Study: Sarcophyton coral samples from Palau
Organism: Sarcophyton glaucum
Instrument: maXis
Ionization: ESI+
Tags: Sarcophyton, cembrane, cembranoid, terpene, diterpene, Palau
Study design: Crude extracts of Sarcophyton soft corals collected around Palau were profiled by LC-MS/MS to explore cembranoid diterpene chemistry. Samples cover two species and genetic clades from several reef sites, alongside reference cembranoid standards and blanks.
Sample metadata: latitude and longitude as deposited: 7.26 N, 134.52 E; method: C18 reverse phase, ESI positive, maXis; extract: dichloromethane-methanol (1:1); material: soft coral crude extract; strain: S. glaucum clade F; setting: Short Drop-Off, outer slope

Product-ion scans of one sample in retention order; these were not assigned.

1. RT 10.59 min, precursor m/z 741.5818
peaks = {
    184.0511: 19,
    315.1817: 46,
    316.1848: 8,
    331.1734: 3,
    333.1919: 19,
    334.1974: 3,
    723.5767: 6,
    724.5743: 4,
    738.5635: 2,
    739.5697: 8,
    741.5806: 100
}

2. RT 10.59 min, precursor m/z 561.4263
peaks = {
    90.9421: 2,
    131.0569: 2,
    135.0878: 2,
    158.9392: 3,
    209.1051: 2,
    226.9316: 2,
    237.0959: 3,
    299.3007: 2,
    303.1783: 2,
    307.1907: 5,
    558.4481: 2,
    558.5226: 2,
    559.1285: 6,
    559.3413: 3,
    559.3827: 13,
    559.4367: 10,
    559.5181: 31,
    561.4254: 100
}

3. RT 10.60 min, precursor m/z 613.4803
peaks = {
    327.2155: 2,
    340.3062: 3,
    341.3148: 2,
    355.2141: 10,
    357.2320: 19,
    358.2352: 7,
    359.2195: 4,
    360.2458: 2,
    610.4899: 4,
    611.4650: 55,
    613.4791: 100
}

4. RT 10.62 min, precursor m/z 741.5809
peaks = {
    184.0513: 12,
    315.1812: 42,
    316.1865: 6,
    331.1750: 2,
    333.1926: 15,
    334.1973: 3,
    460.2181: 2,
    695.5001: 2,
    723.5767: 6,
    724.5788: 2,
    738.5602: 2,
    738.6244: 2,
    739.5685: 5,
    741.5818: 100
}

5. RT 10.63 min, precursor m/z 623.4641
peaks = {
    331.9419: 5,
    339.1867: 4,
    351.9502: 5,
    367.2184: 4,
    371.2525: 4,
    393.9616: 7,
    413.9717: 6,
    415.9676: 6,
    455.9792: 11,
    475.9900: 12,
    477.9858: 17,
    540.0043: 44,
    541.0027: 9,
    558.0141: 19,
    563.4471: 5,
    565.4558: 4,
    621.4627: 5,
    623.4641: 100
}

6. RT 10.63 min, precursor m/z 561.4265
peaks = {
    90.9426: 3,
    105.0386: 3,
    109.0683: 2,
    119.0548: 2,
    133.0775: 2,
    157.9729: 2,
    158.9353: 2,
    159.0933: 2,
    196.0715: 3,
    282.2685: 4,
    307.1857: 6,
    309.3154: 2,
    310.3009: 3,
    331.2535: 2,
    559.1293: 3,
    559.3808: 13,
    559.5108: 37,
    561.4278: 100
}

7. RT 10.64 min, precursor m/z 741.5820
peaks = {
    184.0519: 18,
    315.1811: 43,
    316.1858: 9,
    331.1778: 2,
    333.1936: 14,
    334.1945: 4,
    723.5687: 7,
    724.5754: 4,
    739.5703: 7,
    741.5819: 100
}

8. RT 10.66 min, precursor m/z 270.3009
peaks = {
    83.0505: 4,
    97.0678: 7,
    125.0279: 3,
    142.1382: 4,
    186.2000: 39,
    187.2040: 8,
    226.2346: 26,
    227.2384: 4,
    229.1346: 3,
    230.1221: 7,
    270.2995: 100
}

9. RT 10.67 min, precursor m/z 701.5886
peaks = {
    83.0501: 69,
    95.0525: 28,
    97.0684: 92,
    123.0880: 26,
    135.0898: 35,
    147.0905: 59,
    149.1065: 53,
    161.1082: 46,
    163.1239: 31,
    189.1425: 35,
    201.1434: 50,
    203.1584: 43,
    215.1603: 36,
    229.1765: 34,
    255.1948: 81,
    311.2608: 87,
    409.3751: 100,
    410.3782: 26
}

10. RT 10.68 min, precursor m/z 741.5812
peaks = {
    182.0549: 3,
    184.0514: 15,
    315.1819: 48,
    316.1840: 10,
    333.1926: 13,
    723.5718: 6,
    724.5688: 4,
    738.5247: 2,
    739.5567: 5,
    741.5812: 100
}

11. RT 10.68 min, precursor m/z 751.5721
peaks = {
    121.0763: 1,
    184.0563: 1,
    347.2131: 2,
    361.2634: 3,
    363.1681: 1,
    383.3536: 1,
    392.2809: 2,
    469.3084: 4,
    470.3040: 1,
    499.3698: 1,
    694.5397: 2,
    695.5457: 1,
    710.5170: 1,
    748.6313: 3,
    749.5079: 1,
    749.5780: 2,
    749.6365: 1,
    751.5723: 100
}

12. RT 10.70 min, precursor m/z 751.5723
peaks = {
    184.0530: 1,
    203.1606: 1,
    347.2112: 2,
    361.2616: 4,
    367.2053: 1,
    383.3643: 1,
    438.2946: 1,
    469.3119: 2,
    630.5420: 1,
    685.5432: 1,
    686.5365: 1,
    694.5403: 4,
    695.5492: 1,
    709.5242: 2,
    748.5731: 1,
    748.6302: 2,
    749.5677: 3,
    751.5724: 100
}
